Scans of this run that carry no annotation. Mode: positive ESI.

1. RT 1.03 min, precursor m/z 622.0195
mz, Intensity
223.136, 11
274.931, 13
280.126, 12
285.948, 12
289.939, 13
326.377, 13
349.971, 11
352.025, 11
405.453, 12
413.289, 12
429.123, 11
445.023, 13
455.986, 18
458.018, 12
470.469, 12
491.183, 11
503.971, 12
526.799, 11
528.069, 11
540.004, 24
612.553, 11
622.023, 100

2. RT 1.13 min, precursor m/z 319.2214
mz, Intensity
84.959, 6
136.965, 6
137.000, 9
138.971, 7
145.015, 5
158.065, 8
162.974, 100
171.971, 6
180.985, 26
184.983, 5
198.999, 10
205.078, 6
210.904, 6
238.973, 6
239.999, 7
240.988, 66
242.981, 13
257.978, 6
301.210, 6
316.843, 5
317.209, 16
319.221, 11

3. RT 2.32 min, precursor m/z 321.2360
mz, Intensity
116.977, 9
133.083, 8
160.135, 8
162.975, 49
163.967, 8
166.990, 8
180.981, 16
214.997, 9
215.149, 10
230.224, 11
240.985, 32
241.987, 8
242.981, 8
243.139, 9
255.030, 10
261.953, 8
285.277, 13
289.711, 11
291.098, 9
294.275, 9
303.290, 8
319.222, 100

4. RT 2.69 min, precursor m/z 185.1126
mz, Intensity
114.933, 5
120.090, 6
126.968, 5
132.032, 6
138.063, 5
140.006, 4
141.960, 8
143.996, 5
159.970, 7
161.072, 5
163.071, 6
163.937, 4
164.077, 5
166.929, 5
166.996, 4
169.057, 5
169.085, 4
173.102, 4
175.084, 5
177.035, 4
183.094, 7
185.115, 100

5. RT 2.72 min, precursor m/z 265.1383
mz, Intensity
105.067, 7
111.011, 9
119.087, 10
121.098, 10
160.059, 8
161.097, 10
162.973, 8
179.051, 8
185.115, 100
186.094, 9
186.116, 16
186.957, 8
211.079, 9
221.129, 9
226.085, 8
229.160, 7
239.151, 7
245.211, 9
246.141, 8
247.116, 8
249.157, 9
263.123, 14

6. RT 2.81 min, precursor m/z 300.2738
mz, Intensity
105.069, 7
140.144, 11
180.988, 9
214.082, 7
220.104, 10
225.108, 8
236.095, 7
237.109, 11
239.236, 9
240.990, 12
242.182, 7
251.204, 10
257.248, 21
262.189, 7
265.103, 8
267.107, 7
275.260, 7
279.196, 7
288.172, 7
290.115, 8
298.246, 11
300.277, 100

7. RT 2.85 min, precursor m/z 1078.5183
mz, Intensity
177.112, 9
270.153, 10
282.140, 9
296.173, 9
321.187, 13
369.213, 100
370.219, 18
413.102, 9
432.195, 12
435.187, 11
463.228, 10
501.099, 13
567.249, 14
682.330, 11
683.322, 11
710.311, 16
726.713, 11
779.394, 16
790.175, 10
845.202, 10
876.474, 11
1078.533, 32

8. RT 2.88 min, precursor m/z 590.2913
mz, Intensity
120.080, 12
183.152, 8
188.104, 8
210.123, 8
223.111, 9
229.155, 100
230.158, 25
265.186, 8
288.113, 8
298.162, 8
303.034, 9
313.279, 9
317.125, 12
334.152, 20
334.184, 10
335.151, 11
351.233, 8
359.139, 10
483.652, 8
558.208, 9
571.265, 10
573.221, 8

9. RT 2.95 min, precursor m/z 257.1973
mz, Intensity
103.059, 30
105.070, 75
114.032, 30
115.058, 30
121.104, 43
131.002, 29
149.131, 46
153.054, 32
157.004, 31
167.139, 35
173.065, 31
174.056, 30
187.123, 40
202.185, 30
203.075, 34
209.071, 30
214.129, 39
219.032, 41
223.156, 30
239.138, 34
255.077, 38
255.158, 100

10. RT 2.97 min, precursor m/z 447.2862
mz, Intensity
96.052, 6
102.093, 6
122.072, 6
137.045, 8
150.104, 6
156.075, 6
175.896, 6
201.061, 6
214.933, 6
220.110, 7
239.088, 6
239.125, 7
273.170, 6
289.156, 7
313.195, 6
328.115, 6
377.242, 6
390.993, 6
417.224, 7
444.666, 8
445.244, 9
447.290, 100

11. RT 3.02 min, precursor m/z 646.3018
mz, Intensity
98.064, 10
184.094, 11
197.081, 9
224.049, 18
244.132, 14
249.145, 14
262.131, 10
282.106, 11
283.120, 11
344.157, 10
379.246, 10
404.243, 10
427.318, 10
451.262, 10
505.173, 10
592.211, 9
628.299, 100
629.299, 48
630.296, 53
631.303, 13
643.280, 14
646.293, 16

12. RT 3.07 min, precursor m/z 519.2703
mz, Intensity
135.081, 8
137.094, 8
205.122, 9
223.105, 8
227.126, 14
253.165, 8
279.140, 8
281.228, 9
302.169, 8
315.135, 10
332.121, 9
345.206, 10
359.164, 12
382.159, 9
403.192, 11
414.114, 9
441.291, 8
442.294, 12
516.161, 8
517.284, 12
517.321, 21
519.277, 100

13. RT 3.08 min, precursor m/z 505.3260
mz, Intensity
118.019, 10
146.111, 11
147.113, 9
161.138, 10
165.057, 10
180.091, 10
189.099, 12
218.128, 10
219.075, 11
221.053, 10
241.195, 11
249.185, 10
256.102, 10
300.752, 12
398.161, 10
414.029, 10
466.708, 10
473.257, 11
488.271, 9
503.287, 10
503.326, 16
505.332, 100

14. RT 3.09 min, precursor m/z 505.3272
mz, Intensity
133.089, 7
143.081, 7
147.116, 7
195.104, 7
213.134, 6
216.116, 8
232.133, 7
238.022, 7
239.184, 7
293.330, 7
298.166, 7
309.185, 7
340.141, 7
376.322, 7
391.249, 8
395.250, 7
437.248, 9
477.922, 7
490.279, 7
503.300, 16
503.459, 9
505.334, 100

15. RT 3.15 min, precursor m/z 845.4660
mz, Intensity
137.059, 7
171.107, 8
204.102, 21
229.156, 8
257.058, 8
286.143, 7
317.195, 9
348.223, 12
351.211, 9
369.207, 7
371.167, 7
480.681, 7
515.338, 9
519.244, 9
560.343, 36
561.342, 14
604.478, 8
672.831, 8
759.246, 7
807.906, 7
809.621, 8
845.477, 100

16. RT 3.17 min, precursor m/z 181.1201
mz, Intensity
101.004, 9
107.048, 5
107.085, 5
120.090, 5
121.064, 16
123.081, 5
135.117, 18
137.983, 5
139.005, 5
139.073, 5
141.056, 5
141.958, 8
142.993, 5
145.101, 11
148.088, 5
161.062, 5
161.978, 7
163.112, 23
164.117, 5
177.006, 6
179.111, 5
181.122, 100

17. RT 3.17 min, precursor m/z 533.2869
mz, Intensity
108.060, 10
109.032, 9
166.079, 8
183.096, 8
184.103, 9
225.096, 9
226.166, 9
249.043, 15
285.163, 14
287.136, 8
293.132, 8
315.138, 14
359.171, 8
360.166, 13
395.224, 9
398.689, 11
417.214, 9
450.088, 9
461.187, 9
522.259, 9
531.289, 14
533.295, 100

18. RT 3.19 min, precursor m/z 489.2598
mz, Intensity
138.065, 9
171.086, 9
238.093, 10
242.058, 9
243.081, 8
258.071, 11
263.124, 8
267.263, 9
271.112, 9
283.127, 8
293.204, 8
298.132, 8
299.219, 8
307.183, 9
309.134, 9
401.787, 10
418.296, 8
469.180, 9
469.339, 9
487.257, 9
487.291, 9
489.264, 100

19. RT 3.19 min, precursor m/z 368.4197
mz, Intensity
113.103, 10
149.129, 10
155.078, 10
164.069, 9
166.949, 11
175.108, 10
185.052, 10
187.107, 14
219.052, 11
237.100, 10
249.109, 10
261.088, 10
272.175, 10
289.901, 10
307.195, 9
311.156, 11
322.252, 9
324.327, 30
330.079, 9
339.136, 9
348.256, 9
368.423, 100

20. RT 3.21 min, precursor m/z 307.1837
mz, Intensity
105.070, 11
132.087, 9
134.098, 10
148.124, 10
173.102, 9
215.152, 9
218.156, 18
224.091, 11
227.141, 10
235.117, 9
250.068, 11
257.183, 10
261.080, 13
265.704, 10
267.107, 9
273.186, 26
277.898, 9
288.196, 22
289.150, 9
291.193, 20
294.876, 10
305.166, 100

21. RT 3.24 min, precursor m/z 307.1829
mz, Intensity
109.065, 7
110.961, 5
147.122, 5
150.068, 5
163.069, 5
177.059, 5
183.067, 5
189.097, 6
194.093, 6
230.958, 6
236.101, 5
236.156, 12
240.108, 6
246.069, 5
248.974, 7
263.191, 5
264.155, 6
272.888, 5
287.210, 5
291.196, 7
305.174, 45
307.187, 100

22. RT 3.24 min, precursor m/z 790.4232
mz, Intensity
151.096, 43
164.036, 41
231.067, 56
239.126, 46
269.127, 46
277.155, 47
305.176, 41
305.993, 45
363.198, 52
383.078, 43
398.210, 43
398.252, 46
416.217, 88
434.291, 41
515.286, 41
617.331, 60
628.352, 45
645.053, 47
746.428, 50
747.423, 62
772.422, 84
773.422, 100

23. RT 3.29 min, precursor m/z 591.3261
mz, Intensity
165.134, 7
180.072, 8
364.154, 7
373.183, 13
381.149, 7
402.226, 7
405.189, 12
435.171, 7
435.785, 7
451.148, 9
464.755, 7
475.247, 13
489.302, 8
551.260, 15
552.262, 9
553.283, 10
566.756, 7
570.377, 7
573.885, 7
579.262, 7
589.336, 11
591.334, 100

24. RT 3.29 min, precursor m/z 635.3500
mz, Intensity
183.080, 12
219.099, 11
252.102, 11
260.166, 11
276.083, 10
283.265, 11
329.181, 13
331.172, 11
337.259, 11
343.207, 14
347.228, 11
349.189, 12
373.195, 17
374.187, 11
387.206, 10
408.215, 16
415.261, 12
460.735, 11
470.185, 10
476.232, 12
604.357, 11
635.359, 100

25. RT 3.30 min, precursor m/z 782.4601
mz, Intensity
148.109, 100
151.089, 33
234.002, 30
275.102, 25
313.199, 25
335.208, 26
369.070, 49
381.191, 28
433.081, 32
455.258, 32
491.161, 25
493.210, 26
550.538, 25
561.373, 26
590.741, 29
601.771, 27
609.175, 34
671.437, 34
684.262, 25
684.314, 33
695.070, 27
782.468, 67

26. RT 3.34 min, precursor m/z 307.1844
mz, Intensity
113.075, 8
181.053, 9
183.094, 7
187.112, 8
190.112, 9
191.031, 7
194.146, 8
199.152, 9
207.116, 8
209.120, 7
213.163, 7
219.140, 10
219.178, 8
230.964, 8
249.131, 9
255.192, 8
275.085, 7
289.291, 10
290.192, 8
305.120, 8
305.169, 21
307.187, 100

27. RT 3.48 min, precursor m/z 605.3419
mz, Intensity
153.096, 8
172.079, 9
224.180, 9
241.139, 11
247.131, 10
287.163, 10
299.168, 12
310.213, 8
319.229, 8
350.186, 9
365.165, 8
369.215, 13
381.156, 8
426.217, 8
459.183, 8
460.164, 21
469.209, 9
571.208, 9
602.265, 15
603.346, 10
603.388, 12
605.345, 100

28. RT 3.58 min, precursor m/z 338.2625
mz, Intensity
125.058, 2
134.107, 2
161.133, 2
172.118, 2
177.057, 2
185.120, 2
190.138, 2
227.146, 2
263.162, 14
269.129, 2
270.913, 2
272.096, 2
277.165, 2
277.218, 2
279.200, 2
298.868, 2
307.011, 2
319.756, 3
336.184, 7
336.217, 5
336.280, 3
338.268, 100

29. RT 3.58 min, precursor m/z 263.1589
mz, Intensity
101.003, 5
134.095, 6
143.995, 5
151.121, 7
171.117, 6
179.141, 5
185.114, 5
197.043, 5
230.128, 5
236.995, 5
237.102, 9
241.090, 6
243.171, 9
246.006, 6
246.222, 5
247.166, 5
260.246, 6
261.134, 24
261.178, 6
261.248, 5
263.160, 100

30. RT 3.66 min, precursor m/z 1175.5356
mz, Intensity
217.104, 10
226.951, 10
252.127, 9
271.177, 9
285.144, 10
321.192, 14
324.205, 12
349.187, 19
350.186, 10
351.197, 13
352.047, 9
368.232, 100
369.230, 20
449.126, 9
572.313, 9
716.406, 14
717.430, 13
785.010, 9
810.324, 9
1090.155, 9
1117.880, 9
1158.514, 13

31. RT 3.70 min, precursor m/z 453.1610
mz, Intensity
109.100, 9
114.981, 5
143.084, 5
179.075, 5
185.810, 5
195.029, 5
237.218, 5
239.162, 100
239.215, 4
240.166, 24
376.894, 4
385.311, 6
391.222, 5
403.320, 23
404.324, 7
404.387, 5
413.267, 6
415.317, 4
421.333, 14
426.874, 5
433.328, 8
453.165, 34

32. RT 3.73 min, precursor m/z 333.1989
mz, Intensity
57.027, 4
124.123, 5
146.053, 5
149.026, 5
173.135, 4
197.988, 5
199.054, 4
215.146, 5
219.146, 5
223.091, 4
231.113, 4
234.120, 4
253.158, 4
254.166, 4
269.068, 4
281.138, 4
284.159, 5
289.183, 5
299.200, 6
300.124, 5
331.221, 5
333.204, 100

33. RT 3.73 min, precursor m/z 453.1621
mz, Intensity
221.226, 4
237.114, 3
239.162, 100
240.164, 12
241.164, 4
245.148, 5
324.165, 3
397.302, 4
403.321, 23
404.322, 9
414.272, 3
415.312, 6
416.318, 5
421.332, 11
433.335, 7
434.341, 3
451.267, 6
453.165, 21

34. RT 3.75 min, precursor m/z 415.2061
mz, Intensity
119.086, 100
120.084, 12
135.081, 24
142.076, 8
145.100, 8
189.017, 9
198.109, 8
208.140, 8
213.169, 9
223.061, 8
234.130, 8
235.172, 9
237.129, 9
281.105, 9
293.051, 8
302.134, 10
330.134, 8
335.190, 14
336.214, 8
404.240, 8
413.216, 8
413.263, 56

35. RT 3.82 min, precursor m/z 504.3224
mz, Intensity
205.082, 9
223.094, 5
230.182, 5
245.114, 5
274.171, 6
283.107, 5
289.146, 5
290.209, 6
291.193, 6
353.048, 6
370.742, 6
374.202, 6
404.207, 6
418.129, 6
432.309, 9
435.174, 5
439.177, 5
460.310, 5
475.129, 5
477.222, 5
477.283, 7
504.330, 100

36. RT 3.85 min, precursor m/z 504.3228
mz, Intensity
115.077, 5
130.070, 4
214.254, 4
239.092, 5
291.194, 8
300.928, 4
319.183, 4
325.101, 4
327.125, 4
369.199, 4
387.711, 5
414.174, 4
415.321, 4
422.130, 5
432.310, 20
433.321, 8
438.203, 4
460.300, 6
461.300, 6
487.260, 4
502.328, 6
504.329, 100

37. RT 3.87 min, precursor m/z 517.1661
mz, Intensity
115.056, 11
127.008, 9
135.093, 10
154.083, 8
181.021, 9
186.103, 8
261.146, 11
273.137, 8
291.737, 9
301.136, 19
302.136, 14
302.182, 9
319.140, 9
345.676, 9
346.987, 10
351.695, 10
354.260, 11
403.175, 10
413.231, 9
441.297, 9
515.352, 8
517.170, 100

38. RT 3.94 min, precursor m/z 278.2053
mz, Intensity
131.071, 44
133.063, 50
134.964, 38
149.024, 56
162.975, 36
179.147, 36
180.992, 36
188.088, 44
200.965, 37
202.135, 45
203.140, 38
221.107, 43
221.151, 39
232.179, 37
239.165, 94
256.158, 56
258.084, 39
260.166, 38
263.176, 46
270.186, 50
276.134, 100
276.201, 56

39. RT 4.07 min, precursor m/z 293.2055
mz, Intensity
106.122, 3
109.115, 2
113.029, 2
141.109, 2
142.127, 3
151.118, 3
160.134, 20
165.008, 2
186.022, 2
213.166, 2
219.175, 2
237.755, 2
249.188, 4
269.088, 3
270.209, 2
273.219, 8
275.196, 3
283.801, 3
291.158, 5
291.193, 6
291.241, 3
293.209, 100

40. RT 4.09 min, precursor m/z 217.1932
mz, Intensity
109.099, 53
111.082, 67
111.118, 53
120.036, 67
135.123, 64
138.009, 60
139.012, 77
156.098, 74
161.135, 59
164.097, 62
164.115, 53
167.946, 70
168.082, 57
183.084, 68
187.117, 60
188.104, 56
196.125, 57
197.049, 62
199.065, 56
205.099, 56
213.053, 67
215.126, 100

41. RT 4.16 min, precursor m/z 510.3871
mz, Intensity
142.958, 3
156.082, 9
197.132, 4
206.132, 3
221.118, 3
226.163, 5
240.920, 3
265.171, 3
268.200, 4
306.228, 3
321.263, 3
452.087, 3
456.365, 11
457.183, 3
457.365, 6
469.502, 3
471.197, 3
474.374, 12
475.380, 5
492.385, 7
508.426, 3
510.394, 100

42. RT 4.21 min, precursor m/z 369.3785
mz, Intensity
149.824, 9
157.016, 7
201.089, 7
268.261, 10
269.263, 7
291.068, 7
293.172, 10
293.208, 93
294.210, 19
295.187, 10
309.173, 14
324.327, 16
325.336, 13
326.290, 8
327.194, 22
333.154, 9
358.201, 9
367.150, 10
367.186, 8
367.245, 9
367.732, 7
369.383, 100

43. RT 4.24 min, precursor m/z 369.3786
mz, Intensity
131.089, 12
139.115, 11
161.057, 9
175.076, 10
232.115, 10
241.158, 11
245.155, 11
247.200, 10
268.272, 16
277.221, 18
286.859, 10
292.271, 13
293.211, 83
294.212, 18
324.326, 52
325.337, 10
327.236, 12
329.226, 10
334.654, 10
345.211, 17
351.188, 11
369.382, 100

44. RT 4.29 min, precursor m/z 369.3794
mz, Intensity
131.085, 6
152.152, 4
154.125, 5
173.117, 4
222.149, 4
293.209, 89
294.211, 6
299.745, 5
309.176, 6
310.172, 6
317.706, 4
323.217, 6
324.323, 28
325.330, 6
327.197, 10
335.217, 10
350.267, 5
354.276, 4
366.718, 4
367.194, 5
367.332, 6
369.383, 100

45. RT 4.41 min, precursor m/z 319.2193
mz, Intensity
105.069, 8
111.118, 7
133.084, 7
146.119, 7
147.119, 9
167.145, 12
179.179, 8
188.135, 7
199.180, 7
207.177, 7
221.226, 11
242.003, 7
245.229, 7
253.102, 7
264.241, 11
276.927, 7
279.111, 12
279.228, 10
299.259, 10
317.171, 11
317.211, 24
319.224, 100

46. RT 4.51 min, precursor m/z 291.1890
mz, Intensity
149.095, 8
158.120, 8
160.135, 23
161.058, 19
176.155, 8
179.068, 16
213.160, 7
240.189, 8
241.094, 11
242.102, 8
247.179, 9
257.246, 11
258.251, 8
273.178, 7
273.219, 17
279.234, 9
280.149, 9
286.278, 8
288.290, 8
289.124, 16
289.175, 14
291.192, 100

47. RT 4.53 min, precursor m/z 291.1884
mz, Intensity
90.973, 23
133.067, 21
140.104, 20
142.120, 22
146.121, 20
147.116, 25
160.132, 100
161.060, 58
179.071, 22
194.124, 20
217.051, 21
225.024, 20
229.199, 22
233.075, 19
247.141, 20
251.970, 19
273.219, 100
275.201, 20
277.209, 20
289.159, 41
289.218, 20
289.279, 21

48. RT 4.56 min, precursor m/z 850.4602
mz, Intensity
227.143, 4
235.152, 4
301.133, 4
317.214, 4
415.197, 4
422.201, 4
460.099, 5
460.210, 4
472.188, 8
521.388, 4
538.050, 4
553.092, 5
577.400, 4
581.271, 11
650.241, 4
696.335, 15
697.338, 7
772.396, 4
810.161, 5
847.514, 6
848.442, 7
850.473, 100

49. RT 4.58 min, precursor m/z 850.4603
mz, Intensity
228.105, 14
298.923, 12
313.172, 13
328.243, 12
400.162, 21
401.159, 17
422.095, 14
458.292, 13
463.195, 11
472.178, 18
473.177, 11
525.247, 12
529.270, 12
581.276, 52
582.293, 16
583.282, 26
599.284, 14
662.272, 11
696.341, 100
697.338, 41
803.937, 13
807.971, 15

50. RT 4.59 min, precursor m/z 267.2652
mz, Intensity
95.085, 11
123.113, 14
143.985, 10
149.092, 16
149.133, 14
155.106, 20
167.104, 11
167.143, 22
181.124, 16
181.166, 9
182.127, 9
185.104, 10
205.194, 11
212.122, 10
215.180, 20
223.205, 24
224.215, 10
233.188, 17
234.190, 14
249.280, 9
251.203, 100
252.202, 22

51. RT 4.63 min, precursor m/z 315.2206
mz, Intensity
95.049, 17
107.971, 17
117.068, 17
141.130, 18
172.083, 16
175.093, 25
187.146, 19
190.172, 19
191.109, 16
199.044, 19
199.108, 25
205.026, 19
221.158, 18
250.145, 21
259.215, 17
266.133, 16
269.197, 24
283.189, 21
295.103, 22
299.201, 25
313.177, 100
313.211, 46

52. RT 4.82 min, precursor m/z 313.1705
mz, Intensity
70.935, 25
113.126, 27
134.091, 32
143.993, 30
171.110, 45
179.107, 29
184.079, 25
187.132, 25
211.137, 25
214.048, 25
222.198, 28
236.142, 29
252.919, 26
258.190, 27
267.195, 26
277.076, 28
285.281, 27
289.188, 34
292.218, 29
295.235, 33
311.169, 63
311.253, 100

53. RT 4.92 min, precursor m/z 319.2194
mz, Intensity
95.090, 7
105.073, 8
111.047, 8
160.140, 7
169.101, 7
188.124, 11
195.135, 7
231.201, 8
238.223, 7
244.178, 7
246.154, 8
260.119, 8
277.136, 7
284.063, 8
290.214, 7
299.223, 8
301.215, 7
303.223, 7
316.232, 7
317.129, 11
317.209, 29
319.223, 100

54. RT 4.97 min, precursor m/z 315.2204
mz, Intensity
91.054, 30
101.003, 36
153.129, 33
169.123, 62
171.115, 41
175.111, 38
187.121, 37
187.977, 35
197.175, 31
199.057, 39
226.256, 31
230.965, 31
239.096, 33
247.032, 33
251.200, 68
272.133, 32
272.261, 40
277.222, 31
280.166, 32
303.233, 39
313.182, 100
313.219, 63

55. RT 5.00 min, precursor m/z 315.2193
mz, Intensity
137.085, 20
151.114, 27
155.001, 23
170.169, 23
175.117, 26
182.941, 21
188.154, 20
201.039, 21
203.107, 21
221.134, 20
242.920, 21
245.160, 23
251.204, 48
261.127, 25
267.224, 20
279.270, 25
281.192, 20
295.179, 23
297.181, 25
313.175, 100
313.212, 31
313.226, 68

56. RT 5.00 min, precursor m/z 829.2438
mz, Intensity
170.063, 26
289.130, 22
370.230, 26
371.253, 23
417.849, 24
459.267, 23
463.139, 36
474.289, 24
575.164, 28
657.395, 28
682.255, 28
710.224, 35
711.218, 48
712.214, 34
717.397, 46
717.666, 25
718.392, 27
737.211, 100
737.316, 24
738.210, 29
739.209, 24
798.000, 27

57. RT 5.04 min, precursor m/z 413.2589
mz, Intensity
169.109, 45
205.964, 45
227.206, 45
258.916, 47
263.138, 43
273.056, 46
298.270, 46
301.138, 45
310.960, 45
327.086, 43
342.244, 56
346.658, 58
348.212, 49
352.286, 100
368.157, 45
372.179, 46
372.273, 43
376.164, 46
388.279, 69
395.296, 45
411.247, 53
411.392, 69

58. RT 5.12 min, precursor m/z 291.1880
mz, Intensity
110.070, 10
122.068, 10
123.077, 10
135.082, 11
142.117, 11
149.022, 24
160.134, 100
161.061, 14
162.112, 10
163.150, 11
167.106, 11
168.173, 10
177.094, 12
177.132, 12
179.074, 19
215.190, 14
229.998, 18
248.993, 11
273.217, 55
273.257, 10
289.138, 27
289.180, 27

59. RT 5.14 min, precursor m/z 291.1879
mz, Intensity
109.068, 16
133.066, 11
135.040, 11
137.004, 10
140.107, 12
140.976, 11
144.105, 12
149.021, 12
152.948, 12
158.119, 13
160.135, 100
175.071, 11
188.102, 13
197.139, 11
207.100, 11
213.076, 13
216.061, 11
249.141, 12
273.216, 43
288.281, 11
289.184, 14
289.218, 21

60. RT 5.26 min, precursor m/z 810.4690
mz, Intensity
114.064, 8
128.108, 12
144.143, 7
156.102, 20
158.963, 8
182.118, 13
183.118, 8
201.118, 9
243.175, 7
306.186, 10
483.265, 12
484.245, 8
484.311, 11
504.255, 7
568.317, 11
569.325, 18
598.332, 7
697.415, 9
720.030, 8
741.435, 7
808.452, 8
810.481, 100

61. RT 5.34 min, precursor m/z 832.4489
mz, Intensity
196.081, 41
205.043, 39
226.104, 37
239.123, 34
292.953, 36
311.256, 37
331.126, 36
413.259, 47
439.951, 37
653.493, 39
662.380, 38
689.198, 36
711.156, 34
717.398, 84
718.401, 53
737.217, 100
738.197, 49
739.200, 50
741.210, 34
803.165, 35
830.440, 56
830.478, 41

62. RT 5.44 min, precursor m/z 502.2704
mz, Intensity
148.113, 76
194.158, 76
223.145, 74
226.952, 76
335.231, 94
338.211, 74
370.020, 81
415.255, 72
429.780, 81
436.762, 85
445.407, 80
450.267, 80
456.203, 72
460.220, 78
466.315, 78
469.337, 76
482.347, 85
482.482, 78
494.100, 100
495.300, 100
499.329, 81
500.346, 76

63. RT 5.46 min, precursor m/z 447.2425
mz, Intensity
141.130, 56
158.104, 49
162.973, 47
173.025, 100
174.022, 48
175.040, 59
214.917, 61
254.148, 55
284.923, 55
297.224, 52
306.771, 49
310.898, 63
345.197, 47
351.272, 58
359.877, 51
360.251, 48
369.151, 54
373.700, 52
407.867, 48
408.120, 53
424.081, 48
445.265, 48

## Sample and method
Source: Cyanobacteria
Acquired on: maXis
Preparation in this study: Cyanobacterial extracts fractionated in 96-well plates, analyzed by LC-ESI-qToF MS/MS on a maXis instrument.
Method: LC-ESI-qToF MS/MS, maXis
Data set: Cyanobacteria
